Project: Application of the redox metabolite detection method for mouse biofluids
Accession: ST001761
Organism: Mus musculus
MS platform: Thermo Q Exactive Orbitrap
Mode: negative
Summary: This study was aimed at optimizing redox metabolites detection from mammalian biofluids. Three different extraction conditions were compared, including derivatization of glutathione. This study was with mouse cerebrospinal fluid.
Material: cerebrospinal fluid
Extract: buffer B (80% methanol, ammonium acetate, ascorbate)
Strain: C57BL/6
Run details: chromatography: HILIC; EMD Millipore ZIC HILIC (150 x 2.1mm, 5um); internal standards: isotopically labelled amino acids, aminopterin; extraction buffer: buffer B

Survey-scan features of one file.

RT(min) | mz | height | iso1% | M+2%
8.80 | 258.942 | 1.8e4 | - | -
8.82 | 306.986 | 3.0e4 | - | -
8.83 | 111.009 | 1.2e5 | - | -
8.83 | 99.009 | 1.1e5 | - | -
8.83 | 185.055 | 6.1e4 | - | -
8.83 | 343.137 | 5.6e4 | - | -
8.83 | 149.046 | 4.9e4 | - | -
8.83 | 218.950 | 3.4e4 | - | -
8.83 | 114.028 | 3.1e4 | - | -
8.83 | 245.030 | 3.0e4 | - | -
8.83 | 334.126 | 2.8e4 | - | -
8.83 | 121.041 | 2.4e4 | - | -
8.83 | 247.063 | 2.2e4 | - | -
8.83 | 194.940 | 2.2e4 | - | -
8.83 | 417.188 | 2.1e4 | - | -
8.83 | 127.999 | 1.8e4 | - | -
8.85 | 188.020 | 3.8e4 | - | -
8.85 | 178.096 | 3.3e4 | - | -
8.85 | 146.961 | 3.3e4 | - | -
8.85 | 194.082 | 3.0e4 | - | -
8.85 | 130.999 | 2.7e4 | - | -
8.85 | 137.105 | 2.2e4 | - | -
8.88 | 169.087 | 3.7e4 | - | -
8.88 | 93.019 | 3.1e4 | - | -
8.88 | 137.036 | 3.0e4 | - | -
8.88 | 126.020 | 2.8e4 | - | -
8.88 | 158.979 | 2.0e4 | - | -
8.90 | 359.120 | 9.6e4 | - | -
8.90 | 131.035 | 9.4e4 | - | -
8.90 | 152.044 | 5.7e4 | - | -
8.90 | 307.085 | 5.1e4 | - | -
8.90 | 463.094 | 4.2e4 | - | -
8.90 | 258.009 | 3.8e4 | - | -
8.90 | 224.065 | 3.6e4 | - | -
8.90 | 144.030 | 2.6e4 | - | -
8.90 | 473.240 | 2.4e4 | - | -
8.90 | 198.050 | 2.4e4 | - | -
8.90 | 141.056 | 2.2e4 | - | -
8.90 | 86.970 | 2.0e4 | - | -
8.90 | 139.015 | 2.0e4 | - | -
8.90 | 244.990 | 1.7e4 | - | -
8.90 | 223.077 | 1.7e4 | - | -
8.92 | 333.050 | 3.6e4 | - | -
8.93 | 547.169 | 9.8e4 | 22 | -
8.93 | 310.126 | 7.8e4 | - | -
8.93 | 153.017 | 7.0e4 | - | -
8.93 | 95.014 | 6.1e4 | - | -
8.93 | 282.034 | 6.1e4 | - | -
8.93 | 125.900 | 2.9e4 | - | -
8.93 | 546.172 | 2.5e4 | - | -
8.93 | 131.071 | 2.4e4 | - | -
8.93 | 92.026 | 2.4e4 | - | -
8.93 | 222.915 | 1.7e4 | - | -
8.95 | 212.065 | 4.0e4 | - | -
8.95 | 192.037 | 2.0e4 | - | -
8.95 | 202.072 | 1.8e4 | - | -
8.95 | 261.059 | 1.7e4 | - | -
8.98 | 125.024 | 5.0e4 | - | -
8.98 | 166.023 | 3.0e4 | - | -
8.98 | 171.007 | 2.7e4 | - | -
8.98 | 183.103 | 2.6e4 | - | -
8.98 | 151.077 | 2.4e4 | - | -
8.98 | 360.011 | 2.4e4 | - | -
8.98 | 123.009 | 2.3e4 | - | -
8.98 | 383.021 | 2.3e4 | - | -
8.98 | 183.139 | 2.1e4 | - | -
9.00 | 339.056 | 4.1e4 | - | -
9.00 | 247.979 | 8.2e4 | - | -
9.00 | 174.017 | 7.8e4 | - | -
9.00 | 217.047 | 4.7e4 | - | -
9.00 | 127.004 | 4.7e4 | - | -
9.00 | 361.038 | 3.3e4 | - | -
9.00 | 212.002 | 3.2e4 | - | -
9.00 | 92.048 | 2.9e4 | - | -
9.00 | 157.051 | 2.9e4 | - | -
9.00 | 335.933 | 2.7e4 | - | -
9.00 | 112.988 | 2.6e4 | - | -
9.00 | 445.083 | 1.9e4 | - | -
9.00 | 301.990 | 1.8e4 | - | -
9.00 | 376.966 | 1.8e4 | - | -
9.00 | 139.077 | 1.7e4 | - | -
9.00 | 227.129 | 1.7e4 | - | -
9.02 | 361.008 | 8.4e4 | - | -
9.03 | 346.056 | 1.1e5 | 14 | -
9.03 | 438.963 | 8.5e4 | 27 | -
9.03 | 126.003 | 8.3e4 | - | -
9.03 | 269.961 | 5.0e4 | - | -
9.03 | 395.969 | 4.8e4 | - | -
9.03 | 116.024 | 4.1e4 | - | -
9.03 | 205.053 | 4.0e4 | - | -
9.03 | 137.036 | 3.7e4 | - | -
9.03 | 344.024 | 3.6e4 | - | -
9.03 | 125.900 | 3.4e4 | - | -
9.03 | 304.071 | 3.4e4 | - | -
9.03 | 243.963 | 2.5e4 | - | -
9.03 | 151.051 | 2.4e4 | - | -
9.03 | 431.030 | 1.9e4 | - | -
9.03 | 137.105 | 1.8e4 | - | -
9.05 | 363.074 | 1.2e5 | 16 | -
9.05 | 229.968 | 7.1e4 | - | -
9.05 | 70.030 | 6.0e4 | - | -
9.05 | 374.054 | 4.7e4 | - | -
9.05 | 114.015 | 4.4e4 | - | -
9.05 | 163.997 | 3.3e4 | - | -
9.05 | 283.973 | 2.8e4 | - | -
9.05 | 444.045 | 2.3e4 | - | -
9.05 | 125.097 | 2.1e4 | - | -
9.05 | 223.960 | 2.1e4 | - | -
9.05 | 206.011 | 2.0e4 | - | -
9.05 | 249.171 | 2.0e4 | - | -
9.05 | 225.985 | 2.0e4 | - | -
9.05 | 223.077 | 1.9e4 | - | -
9.05 | 166.066 | 1.8e4 | - | -
9.05 | 267.995 | 1.7e4 | - | -
9.05 | 313.951 | 1.7e4 | - | -
9.08 | 188.008 | 1.2e5 | - | -
9.08 | 98.025 | 1.1e5 | - | -
9.08 | 96.977 | 9.3e4 | - | -
9.08 | 154.012 | 7.1e4 | - | -
9.08 | 185.995 | 5.4e4 | - | -
9.08 | 85.017 | 4.9e4 | - | -
9.08 | 113.012 | 4.9e4 | - | -
9.08 | 362.078 | 4.3e4 | - | -
9.08 | 278.999 | 3.6e4 | - | -
9.08 | 169.124 | 3.4e4 | - | -
9.08 | 187.001 | 3.2e4 | - | -
9.08 | 199.098 | 2.9e4 | - | -
9.08 | 153.092 | 2.6e4 | - | -
9.08 | 298.114 | 2.6e4 | - | -
9.08 | 164.000 | 2.4e4 | - | -
9.08 | 103.004 | 2.3e4 | - | -
9.08 | 130.051 | 2.2e4 | - | -
9.08 | 364.053 | 1.9e4 | - | -
9.08 | 300.040 | 1.9e4 | - | -
9.10 | 603.993 | 3.8e4 | - | -
9.10 | 93.019 | 3.6e4 | - | -
9.10 | 208.990 | 3.2e4 | - | -
9.10 | 370.021 | 3.0e4 | - | -
9.10 | 221.182 | 2.8e4 | - | -
9.10 | 298.943 | 2.7e4 | - | -
9.10 | 145.055 | 2.7e4 | - | -
9.10 | 311.019 | 2.6e4 | - | -
9.10 | 117.056 | 2.5e4 | - | -
9.10 | 299.044 | 2.5e4 | - | -
9.10 | 218.011 | 2.2e4 | - | -
9.10 | 410.973 | 2.2e4 | - | -
9.10 | 94.978 | 2.1e4 | - | -
9.10 | 153.031 | 2.1e4 | - | -
9.10 | 236.174 | 2.0e4 | - | -
9.10 | 77.970 | 2.0e4 | - | -
9.12 | 395.969 | 4.7e4 | - | -
9.13 | 354.983 | 5.2e4 | - | -
9.13 | 154.015 | 4.7e4 | - | -
9.13 | 384.019 | 3.4e4 | - | -
9.13 | 211.134 | 2.5e4 | - | -
9.13 | 105.936 | 2.4e4 | - | -
9.15 | 541.995 | 3.8e4 | - | -
9.15 | 319.048 | 2.2e4 | - | -
9.15 | 416.981 | 8.6e4 | - | -
9.15 | 563.052 | 5.3e4 | - | -
9.15 | 398.020 | 5.0e4 | - | -
9.15 | 271.004 | 4.4e4 | - | -
9.15 | 125.011 | 4.2e4 | - | -
9.15 | 227.065 | 3.6e4 | - | -
9.15 | 144.030 | 3.0e4 | - | -
9.15 | 115.017 | 2.7e4 | - | -
9.15 | 479.998 | 2.5e4 | - | -
9.15 | 376.026 | 2.5e4 | - | -
9.15 | 523.034 | 2.4e4 | - | -
9.15 | 538.071 | 2.2e4 | - | -
9.15 | 392.002 | 2.0e4 | - | -
9.15 | 235.031 | 2.0e4 | - | -
9.15 | 112.004 | 1.9e4 | - | -
9.15 | 263.944 | 1.8e4 | - | -
9.15 | 389.012 | 1.8e4 | - | -
9.15 | 454.937 | 1.8e4 | - | -
9.15 | 261.016 | 1.8e4 | - | -
9.15 | 385.966 | 1.8e4 | - | -
9.17 | 501.053 | 2.0e4 | - | -
9.18 | 122.033 | 3.3e4 | - | -
9.18 | 93.019 | 3.3e4 | - | -
9.18 | 212.002 | 2.8e4 | - | -
9.18 | 151.077 | 2.1e4 | - | -
9.18 | 356.977 | 1.9e4 | - | -
9.18 | 88.988 | 1.8e4 | - | -
9.18 | 169.099 | 1.7e4 | - | -
9.18 | 585.019 | 1.7e4 | - | -
9.20 | 137.036 | 3.3e4 | - | -
9.20 | 187.061 | 3.1e4 | - | -
9.20 | 140.035 | 2.4e4 | - | -
9.20 | 199.134 | 2.3e4 | - | -
9.20 | 607.014 | 1.8e4 | - | -
9.23 | 332.063 | 7.8e4 | - | -
9.23 | 544.089 | 5.3e4 | - | -
9.23 | 239.065 | 5.1e4 | - | -
9.23 | 127.004 | 4.8e4 | - | -
9.23 | 257.982 | 4.5e4 | - | -
9.23 | 270.982 | 3.9e4 | - | -
9.23 | 125.900 | 3.5e4 | - | -
9.23 | 522.108 | 3.5e4 | - | -
9.23 | 314.041 | 3.4e4 | - | -
9.23 | 397.004 | 2.8e4 | - | -
9.23 | 229.044 | 2.8e4 | - | -
9.23 | 241.962 | 2.6e4 | - | -
9.23 | 112.999 | 2.2e4 | - | -
9.23 | 375.032 | 2.1e4 | - | -
9.23 | 566.072 | 2.1e4 | - | -
9.23 | 114.936 | 2.0e4 | - | -
9.23 | 148.033 | 2.0e4 | - | -
9.23 | 287.041 | 2.0e4 | - | -
9.25 | 460.110 | 3.0e4 | - | -
9.25 | 123.902 | 1.1e5 | - | -
9.25 | 237.125 | 1.0e5 | - | -
9.25 | 278.057 | 7.2e4 | 12 | -
9.25 | 109.041 | 6.9e4 | - | -
9.25 | 168.047 | 5.5e4 | - | -
9.25 | 396.961 | 4.6e4 | - | -
9.25 | 292.068 | 3.9e4 | - | -
9.25 | 157.014 | 3.3e4 | - | -
9.25 | 329.078 | 3.3e4 | - | -
9.25 | 213.050 | 3.0e4 | - | -
9.25 | 226.036 | 2.6e4 | - | -
9.25 | 86.000 | 2.5e4 | - | -
9.25 | 101.072 | 2.5e4 | - | -
9.25 | 173.046 | 2.5e4 | - | -
9.25 | 130.051 | 2.1e4 | - | -
9.25 | 136.974 | 2.1e4 | - | -
9.25 | 190.036 | 1.9e4 | - | -
9.25 | 270.252 | 1.8e4 | - | -
9.25 | 108.046 | 1.8e4 | - | -
9.25 | 122.036 | 1.7e4 | - | -
9.27 | 249.042 | 2.2e4 | - | -
9.28 | 96.977 | 9.1e4 | - | -
9.28 | 146.059 | 6.1e4 | - | -
9.28 | 145.068 | 5.9e4 | - | -
9.28 | 125.036 | 4.2e4 | - | -
9.28 | 239.004 | 3.3e4 | - | -
9.28 | 103.004 | 2.9e4 | - | -
9.28 | 173.020 | 2.9e4 | - | -
9.28 | 185.042 | 2.8e4 | - | -
9.28 | 155.994 | 2.3e4 | - | -
9.28 | 133.066 | 2.1e4 | - | -
9.28 | 329.087 | 1.9e4 | - | -
9.28 | 295.885 | 1.9e4 | - | -
9.28 | 345.024 | 1.9e4 | - | -
9.28 | 313.100 | 1.8e4 | - | -
9.30 | 303.081 | 3.9e4 | - | -
9.30 | 420.003 | 2.0e4 | - | -
9.30 | 201.020 | 9.9e4 | - | -
9.30 | 319.027 | 7.7e4 | - | -
9.30 | 357.077 | 7.4e4 | - | -
9.30 | 183.018 | 4.8e4 | - | -
9.30 | 481.165 | 4.4e4 | - | -
9.30 | 111.020 | 3.8e4 | - | -
9.30 | 113.061 | 3.8e4 | - | -
9.30 | 142.999 | 3.8e4 | - | -
9.30 | 503.147 | 3.6e4 | - | -
9.30 | 241.012 | 3.3e4 | - | -
9.30 | 168.016 | 3.3e4 | - | -
9.30 | 188.020 | 3.0e4 | - | -
9.30 | 351.060 | 2.9e4 | - | -
9.30 | 242.052 | 2.9e4 | - | -
9.30 | 155.072 | 2.8e4 | - | -
9.30 | 335.083 | 2.6e4 | - | -
9.30 | 93.018 | 2.5e4 | - | -
9.30 | 334.090 | 2.4e4 | - | -
9.30 | 391.053 | 2.4e4 | - | -
9.30 | 124.988 | 2.3e4 | - | -
9.30 | 225.186 | 1.9e4 | - | -
9.30 | 487.178 | 1.8e4 | - | -
9.30 | 291.036 | 1.7e4 | - | -
9.33 | 230.039 | 7.4e4 | - | -
9.33 | 397.070 | 3.3e4 | - | -
9.33 | 223.010 | 2.8e4 | - | -
9.33 | 111.045 | 2.7e4 | - | -
9.33 | 197.958 | 1.7e4 | - | -
9.35 | 463.042 | 1.8e4 | - | -
9.35 | 137.036 | 4.5e4 | - | -
9.35 | 225.034 | 3.7e4 | - | -
9.35 | 169.087 | 3.4e4 | - | -
9.35 | 159.066 | 3.1e4 | - | -
9.35 | 125.097 | 2.8e4 | - | -
9.35 | 183.103 | 2.7e4 | - | -
9.35 | 266.991 | 2.5e4 | - | -
9.35 | 166.015 | 2.0e4 | - | -
9.35 | 172.025 | 2.0e4 | - | -
9.35 | 262.153 | 2.0e4 | - | -
9.35 | 201.113 | 1.7e4 | - | -
9.37 | 313.001 | 5.5e4 | - | -
9.38 | 273.008 | 1.1e5 | - | -
9.38 | 96.977 | 8.9e4 | - | -
9.38 | 131.046 | 3.5e4 | - | -
9.38 | 378.973 | 3.0e4 | - | -
9.38 | 178.096 | 2.9e4 | - | -
9.38 | 122.033 | 2.7e4 | - | -
9.38 | 194.082 | 2.6e4 | - | -
9.38 | 288.982 | 2.5e4 | - | -
9.38 | 139.077 | 2.3e4 | - | -
9.38 | 112.040 | 2.0e4 | - | -
9.38 | 291.006 | 2.0e4 | - | -
9.38 | 213.150 | 1.9e4 | - | -
9.40 | 372.956 | 3.4e4 | - | -
9.40 | 124.040 | 3.1e4 | - | -
9.40 | 305.212 | 2.5e4 | - | -
9.40 | 159.103 | 2.0e4 | - | -
9.43 | 426.938 | 1.8e4 | - | -
9.45 | 341.109 | 6.5e4 | 15 | -
9.45 | 235.121 | 4.4e4 | - | -
9.45 | 244.906 | 4.2e4 | - | -
9.45 | 128.997 | 3.1e4 | - | -
9.45 | 98.967 | 2.6e4 | - | -
9.45 | 233.924 | 2.2e4 | - | -
9.45 | 212.002 | 2.1e4 | - | -
9.45 | 196.011 | 2.0e4 | - | -
9.45 | 163.113 | 1.9e4 | - | -
9.45 | 94.984 | 1.9e4 | - | -
9.48 | 96.977 | 1.0e5 | - | -
9.48 | 116.960 | 4.2e4 | - | -
9.48 | 155.947 | 2.9e4 | - | -
9.48 | 267.015 | 2.2e4 | - | -
9.48 | 141.019 | 2.0e4 | - | -
9.48 | 148.962 | 1.9e4 | - | -
9.48 | 352.895 | 1.8e4 | - | -
9.50 | 310.878 | 2.3e4 | - | -
9.50 | 206.950 | 1.2e5 | - | -
9.50 | 138.020 | 1.1e5 | - | -
9.50 | 134.046 | 9.3e4 | - | -
9.50 | 246.930 | 5.9e4 | - | -
9.50 | 194.940 | 4.2e4 | - | -
9.50 | 127.999 | 2.2e4 | - | -
9.50 | 170.997 | 2.1e4 | - | -
9.50 | 256.891 | 2.1e4 | - | -
9.50 | 170.010 | 2.0e4 | - | -
9.53 | 181.014 | 1.0e5 | - | -
9.53 | 258.921 | 6.9e4 | - | -
9.53 | 204.913 | 6.4e4 | - | -
9.53 | 294.904 | 6.0e4 | - | -
9.53 | 137.967 | 5.5e4 | - | -
9.53 | 197.009 | 5.3e4 | - | -
9.53 | 273.025 | 5.2e4 | - | -
9.53 | 318.047 | 4.5e4 | - | -
9.53 | 154.015 | 4.4e4 | - | -
9.53 | 168.013 | 2.9e4 | - | -
9.53 | 123.056 | 2.7e4 | - | -
9.53 | 166.958 | 2.3e4 | - | -
9.53 | 137.987 | 2.3e4 | - | -
9.53 | 394.851 | 2.0e4 | - | -
9.53 | 305.052 | 2.0e4 | - | -
9.53 | 173.046 | 1.9e4 | - | -
9.53 | 207.012 | 1.9e4 | - | -
9.53 | 198.990 | 1.9e4 | - | -
9.53 | 138.942 | 1.9e4 | - | -
9.53 | 122.036 | 1.8e4 | - | -
9.55 | 156.955 | 2.5e4 | - | -
9.55 | 126.020 | 2.4e4 | - | -
9.55 | 169.098 | 2.1e4 | - | -
9.55 | 165.997 | 1.9e4 | - | -
9.58 | 280.904 | 2.8e4 | - | -
9.58 | 382.101 | 2.0e4 | - | -
9.58 | 218.067 | 1.8e4 | - | -
9.60 | 416.084 | 2.7e4 | - | -
9.60 | 257.925 | 2.0e4 | - | -
9.60 | 297.883 | 2.0e4 | - | -
9.60 | 323.062 | 1.9e4 | - | -
9.60 | 331.929 | 1.9e4 | - | -
9.63 | 257.981 | 8.9e4 | 15 | 28
9.63 | 323.079 | 7.7e4 | - | -
9.63 | 130.051 | 7.3e4 | - | -
9.63 | 196.023 | 5.1e4 | - | -
9.63 | 125.900 | 4.8e4 | - | -
9.63 | 307.115 | 4.7e4 | - | -
9.63 | 184.968 | 4.5e4 | - | -
9.63 | 239.004 | 4.4e4 | - | -
9.63 | 134.049 | 4.1e4 | - | -
9.63 | 249.042 | 3.8e4 | - | -
9.63 | 361.042 | 3.3e4 | - | -
9.63 | 74.025 | 3.2e4 | - | -
9.63 | 340.125 | 3.1e4 | - | -
9.63 | 284.099 | 3.0e4 | - | -
9.63 | 416.947 | 3.0e4 | - | -
9.63 | 269.078 | 2.7e4 | - | -
9.63 | 295.885 | 2.5e4 | - | -
9.63 | 231.982 | 2.5e4 | - | -
9.63 | 157.014 | 2.4e4 | - | -
9.63 | 408.079 | 2.4e4 | - | -
9.63 | 170.997 | 2.2e4 | - | -
9.63 | 319.999 | 2.1e4 | - | -
9.63 | 155.994 | 2.0e4 | - | -
9.63 | 227.129 | 1.9e4 | - | -
9.63 | 313.023 | 1.9e4 | - | -
9.63 | 260.992 | 1.8e4 | - | -
9.63 | 324.057 | 1.8e4 | - | -
9.63 | 139.999 | 1.7e4 | - | -
9.65 | 327.036 | 3.1e4 | - | -
9.65 | 297.037 | 1.1e5 | 13 | -
9.65 | 108.042 | 1.1e5 | - | -
9.65 | 145.014 | 7.7e4 | - | -
9.65 | 293.049 | 5.0e4 | - | -
9.65 | 86.000 | 5.0e4 | - | -
9.65 | 107.036 | 4.7e4 | - | -
